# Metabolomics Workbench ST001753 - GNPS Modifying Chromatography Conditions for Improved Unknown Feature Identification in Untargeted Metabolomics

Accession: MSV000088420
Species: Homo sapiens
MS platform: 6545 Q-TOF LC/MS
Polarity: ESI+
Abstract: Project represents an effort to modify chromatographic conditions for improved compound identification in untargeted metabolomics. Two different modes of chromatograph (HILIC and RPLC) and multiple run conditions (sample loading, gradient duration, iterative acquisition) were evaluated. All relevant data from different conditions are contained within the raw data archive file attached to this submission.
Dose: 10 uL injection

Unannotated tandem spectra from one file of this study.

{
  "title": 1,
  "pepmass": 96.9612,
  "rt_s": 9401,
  "peaks": [[43.0172, 66], [43.0372, 62], [53.0025, 145], [53.9400, 59], [54.9485, 251], [55.0814, 47], [55.9458, 999], [56.0223, 35], [56.9429, 130], [68.9527, 180], [68.9623, 118], [69.9331, 210]]
}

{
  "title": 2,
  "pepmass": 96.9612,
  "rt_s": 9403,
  "peaks": [[53.9388, 64], [54.9450, 170], [55.9346, 133], [55.9466, 999], [56.9397, 50], [68.9805, 70], [69.0433, 136], [69.9336, 175], [70.0283, 156], [78.9840, 199], [79.9414, 130], [81.9367, 45]]
}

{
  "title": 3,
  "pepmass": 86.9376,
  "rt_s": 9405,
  "peaks": [[44.0507, 73], [53.9391, 126], [55.9354, 149], [56.9426, 256], [69.9341, 999], [70.9421, 432], [71.9276, 46]]
}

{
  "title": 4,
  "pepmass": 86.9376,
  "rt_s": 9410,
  "peaks": [[53.9394, 235], [55.9349, 223], [56.9426, 139], [57.9319, 49], [69.9341, 999], [70.9420, 668]]
}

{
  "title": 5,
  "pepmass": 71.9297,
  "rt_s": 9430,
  "peaks": [[42.0346, 247], [44.0503, 203], [55.0534, 26], [55.9347, 841], [55.9563, 37], [56.0500, 106], [57.0599, 61], [57.0712, 30], [58.0644, 39], [70.0650, 48], [71.9295, 999]]
}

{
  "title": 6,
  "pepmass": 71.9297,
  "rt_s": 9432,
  "peaks": [[42.0344, 63], [44.0497, 60], [55.9349, 576], [55.9571, 63], [56.0487, 43], [57.0583, 37], [70.3704, 22], [71.9295, 999]]
}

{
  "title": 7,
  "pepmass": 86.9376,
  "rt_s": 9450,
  "peaks": [[40.9704, 102], [44.0498, 91], [44.9916, 65], [53.9394, 100], [55.9346, 199], [56.9424, 162], [68.9502, 40], [69.9337, 999], [70.9423, 604]]
}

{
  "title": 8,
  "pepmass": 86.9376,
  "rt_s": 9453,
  "peaks": [[41.0396, 36], [44.0567, 94], [53.9390, 99], [55.9346, 271], [56.9429, 130], [69.9342, 999], [70.9424, 809], [72.9358, 51]]
}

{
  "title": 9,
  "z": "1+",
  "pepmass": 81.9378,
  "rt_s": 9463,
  "peaks": [[53.9393, 999], [54.0115, 467], [54.0430, 155], [54.9472, 47], [67.0407, 575], [67.9723, 145], [79.9422, 503], [81.9367, 175]]
}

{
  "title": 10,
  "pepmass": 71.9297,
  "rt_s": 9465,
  "peaks": [[42.0347, 127], [44.0500, 307], [55.0544, 68], [55.9344, 587], [55.9577, 81], [56.0495, 72], [57.0592, 71], [70.0654, 86], [71.9296, 999]]
}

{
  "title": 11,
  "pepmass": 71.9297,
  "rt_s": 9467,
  "peaks": [[42.0349, 206], [43.0427, 77], [44.0128, 58], [44.0484, 49], [55.0560, 98], [55.9346, 999], [55.9564, 112], [56.0511, 39], [57.0564, 128], [71.9299, 996]]
}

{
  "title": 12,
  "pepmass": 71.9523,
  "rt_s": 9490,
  "peaks": [[42.0343, 63], [43.9522, 96], [44.0499, 139], [55.9345, 604], [55.9577, 136], [56.0496, 63], [70.0660, 38], [71.9513, 999]]
}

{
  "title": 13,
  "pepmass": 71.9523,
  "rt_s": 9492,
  "peaks": [[42.0344, 89], [43.9525, 65], [44.0494, 110], [53.9390, 21], [55.9351, 425], [55.9576, 128], [56.0276, 14], [56.0490, 138], [56.1508, 17], [57.0580, 132], [70.0650, 73], [71.9520, 999]]
}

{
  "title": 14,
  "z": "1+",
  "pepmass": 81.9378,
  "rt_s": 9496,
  "peaks": [[53.9409, 33], [54.0421, 867], [55.9341, 999], [67.0401, 520]]
}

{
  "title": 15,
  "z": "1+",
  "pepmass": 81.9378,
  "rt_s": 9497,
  "peaks": [[41.0377, 182], [53.9385, 999], [53.9536, 139], [55.9338, 191], [58.9701, 106], [79.9442, 641]]
}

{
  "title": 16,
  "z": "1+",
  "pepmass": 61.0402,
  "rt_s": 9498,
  "peaks": [[43.9843, 111], [44.0136, 999], [49.9877, 59], [61.0392, 75]]
}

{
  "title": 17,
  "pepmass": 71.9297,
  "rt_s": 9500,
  "peaks": [[42.0339, 193], [53.0388, 65], [55.9347, 889], [55.9573, 355], [56.0501, 200], [57.0586, 422], [70.0623, 29], [71.9297, 999]]
}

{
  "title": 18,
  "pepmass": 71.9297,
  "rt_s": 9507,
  "peaks": [[42.0336, 99], [44.0500, 191], [55.9348, 799], [55.9566, 142], [56.0496, 139], [57.0570, 133], [71.9292, 999]]
}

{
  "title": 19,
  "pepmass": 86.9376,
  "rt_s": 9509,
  "peaks": [[40.9689, 37], [42.9665, 64], [44.0500, 101], [53.9393, 290], [55.9349, 110], [56.9413, 82], [58.9953, 57], [69.9339, 999], [70.9415, 313], [86.9361, 110]]
}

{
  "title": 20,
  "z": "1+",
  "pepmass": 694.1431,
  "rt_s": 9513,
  "peaks": [[600.0911, 131], [617.6769, 85], [694.1392, 999]]
}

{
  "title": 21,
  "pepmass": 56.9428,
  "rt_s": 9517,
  "peaks": [[55.9347, 999], [56.0497, 5], [56.9422, 243], [56.9653, 158]]
}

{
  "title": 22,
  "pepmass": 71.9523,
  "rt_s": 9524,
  "peaks": [[40.0369, 14], [40.1273, 18], [42.0347, 205], [44.0499, 170], [53.9661, 23], [55.0546, 37], [55.9347, 436], [55.9571, 194], [56.0115, 27], [56.0498, 78], [57.0577, 137], [69.9378, 19], [70.0644, 68], [71.9517, 999]]
}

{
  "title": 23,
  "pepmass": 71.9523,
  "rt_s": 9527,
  "peaks": [[40.1579, 13], [41.0390, 46], [42.0344, 148], [43.9530, 23], [44.0496, 117], [55.0542, 46], [55.9341, 306], [55.9569, 119], [56.9351, 25], [57.0583, 72], [71.9518, 999]]
}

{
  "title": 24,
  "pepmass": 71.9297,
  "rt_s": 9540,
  "peaks": [[42.0346, 309], [42.5097, 33], [43.9518, 40], [44.0495, 129], [55.0546, 209], [55.9348, 646], [55.9565, 370], [55.9801, 29], [56.0507, 208], [57.0570, 192], [70.0606, 46], [71.9288, 999]]
}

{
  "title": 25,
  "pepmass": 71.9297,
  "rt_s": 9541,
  "peaks": [[42.0336, 390], [43.4539, 75], [43.9530, 60], [44.0487, 130], [55.0543, 94], [55.9351, 708], [55.9572, 94], [57.0584, 442], [57.2733, 26], [70.0646, 130], [71.9298, 999]]
}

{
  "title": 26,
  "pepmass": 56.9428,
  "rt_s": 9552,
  "peaks": [[55.9346, 999], [56.0490, 30], [56.9422, 276], [56.9649, 195]]
}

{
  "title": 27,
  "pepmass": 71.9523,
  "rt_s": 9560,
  "peaks": [[40.0324, 25], [42.0349, 189], [43.9512, 24], [44.0507, 478], [55.0530, 68], [55.9347, 777], [55.9567, 166], [55.9982, 29], [56.0487, 78], [57.0575, 190], [71.9519, 999]]
}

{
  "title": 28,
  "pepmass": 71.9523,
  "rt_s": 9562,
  "peaks": [[40.1250, 24], [41.0384, 54], [42.0339, 225], [43.9524, 159], [44.0496, 213], [55.0532, 94], [55.9345, 564], [55.9575, 313], [56.0509, 132], [56.1843, 30], [56.9643, 37], [57.0581, 297], [71.9521, 999]]
}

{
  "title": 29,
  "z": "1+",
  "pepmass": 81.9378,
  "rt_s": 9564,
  "peaks": [[40.9882, 999], [41.0376, 630]]
}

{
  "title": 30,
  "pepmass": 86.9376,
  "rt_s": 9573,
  "peaks": [[41.0383, 88], [42.9650, 217], [53.9389, 174], [56.0512, 211], [56.9419, 241], [58.9395, 105], [69.9348, 999], [70.9425, 220], [84.9958, 78], [86.9354, 342]]
}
